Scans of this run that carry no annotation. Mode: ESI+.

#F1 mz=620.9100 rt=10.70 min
# up to 10%
144.078,166.088,177.114,333.190,377.208,421.238,613.336
# 10 to 30%
133.089
# over 30%
620.910

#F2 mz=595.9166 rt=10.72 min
# over 30%
133.086,144.079,155.097,166.090,177.113,188.102,221.138,333.191,377.213,413.288

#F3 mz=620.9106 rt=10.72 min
# up to 10%
144.076,177.110,188.103
# over 30%
620.912

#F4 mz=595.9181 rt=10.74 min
# 10 to 30%
131.071,465.266,551.293
# over 30%
133.088,144.077,166.090,177.112,188.103,221.138,333.189

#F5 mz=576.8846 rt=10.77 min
# up to 10%
133.089,135.089,144.078,166.088,289.172,427.296,569.306
# 10 to 30%
377.215
# over 30%
576.884

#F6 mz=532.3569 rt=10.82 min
# up to 10%
133.085,166.090,333.186,525.279,530.396
# 10 to 30%
177.113
# over 30%
532.357

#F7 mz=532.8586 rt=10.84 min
# up to 10%
144.078,166.093,289.162
# 10 to 30%
133.083
# over 30%
532.858

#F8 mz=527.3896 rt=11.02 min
# up to 10%
383.329
# over 30%
527.390

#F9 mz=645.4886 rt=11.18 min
# up to 10%
643.466
# over 30%
645.490

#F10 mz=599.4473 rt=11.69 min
# up to 10%
598.451
# over 30%
599.446

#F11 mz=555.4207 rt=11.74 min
# up to 10%
495.404
# over 30%
555.421

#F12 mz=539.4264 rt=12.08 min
# up to 10%
539.598
# over 30%
539.427

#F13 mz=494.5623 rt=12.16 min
# over 30%
494.559

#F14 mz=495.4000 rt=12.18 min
# up to 10%
495.570
# 10 to 30%
494.564
# over 30%
495.400

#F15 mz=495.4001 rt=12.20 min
# up to 10%
495.568
# 10 to 30%
494.564
# over 30%
495.399

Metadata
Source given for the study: Homo sapiens
Instrument: maXis
Material: child mattress dust
Health: no asthma
Study: Mattress Dust
Accession: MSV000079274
